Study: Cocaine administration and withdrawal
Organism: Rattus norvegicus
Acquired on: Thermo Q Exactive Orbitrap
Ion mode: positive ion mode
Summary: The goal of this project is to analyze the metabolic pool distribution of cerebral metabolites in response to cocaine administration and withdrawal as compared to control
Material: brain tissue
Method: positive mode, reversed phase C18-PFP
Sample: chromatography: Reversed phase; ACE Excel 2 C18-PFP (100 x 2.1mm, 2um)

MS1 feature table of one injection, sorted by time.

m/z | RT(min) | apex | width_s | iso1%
301.3 | 4.80 | 2.9e4 | 2 | -
972.1 | 4.83 | 5.2e4 | 3 | -
880.7 | 4.83 | 1.2e5 | 1 | -
887.5 | 4.83 | 8.8e4 | 4 | -
938.9 | 4.83 | 6.0e4 | 2 | -
875.1 | 4.83 | 4.6e4 | 4 | -
915.8 | 4.83 | 4.3e4 | 3 | -
913.0 | 4.84 | 1.3e5 | 3 | -
961.3 | 4.84 | 1.3e5 | 4 | -
942.9 | 4.84 | 1.3e5 | 2 | -
908.7 | 4.84 | 1.2e5 | 2 | -
992.6 | 4.84 | 1.2e5 | 5 | -
982.5 | 4.84 | 1.2e5 | 2 | -
986.0 | 4.84 | 1.2e5 | 1 | -
809.3 | 4.84 | 1.1e5 | 3 | -
887.0 | 4.84 | 1.1e5 | 3 | -
996.9 | 4.84 | 1.1e5 | 2 | 69
926.9 | 4.84 | 9.3e4 | 2 | -
906.4 | 4.84 | 9.0e4 | 2 | 54
865.7 | 4.84 | 8.9e4 | 2 | 88
854.2 | 4.84 | 8.8e4 | 2 | -
957.5 | 4.84 | 7.4e4 | 3 | -
825.8 | 4.84 | 7.4e4 | 3 | -
995.8 | 4.84 | 6.7e4 | 3 | -
989.7 | 4.84 | 6.1e4 | 2 | -
892.6 | 4.84 | 4.7e4 | 6 | -
901.8 | 4.84 | 4.2e4 | 4 | -
910.6 | 4.84 | 3.2e4 | 4 | -
902.5 | 4.85 | 1.3e5 | 4 | -
920.6 | 4.85 | 1.3e5 | 4 | -
939.8 | 4.85 | 1.2e5 | 3 | -
935.2 | 4.85 | 1.2e5 | 2 | -
971.2 | 4.85 | 1.1e5 | 3 | -
951.3 | 4.85 | 1.1e5 | 3 | 58
891.1 | 4.85 | 1.1e5 | 2 | -
945.5 | 4.85 | 8.1e4 | 3 | -
975.6 | 4.85 | 7.8e4 | 4 | -
981.6 | 4.85 | 7.7e4 | 2 | -
928.8 | 4.85 | 7.6e4 | 6 | -
821.6 | 4.85 | 5.0e4 | 3 | -
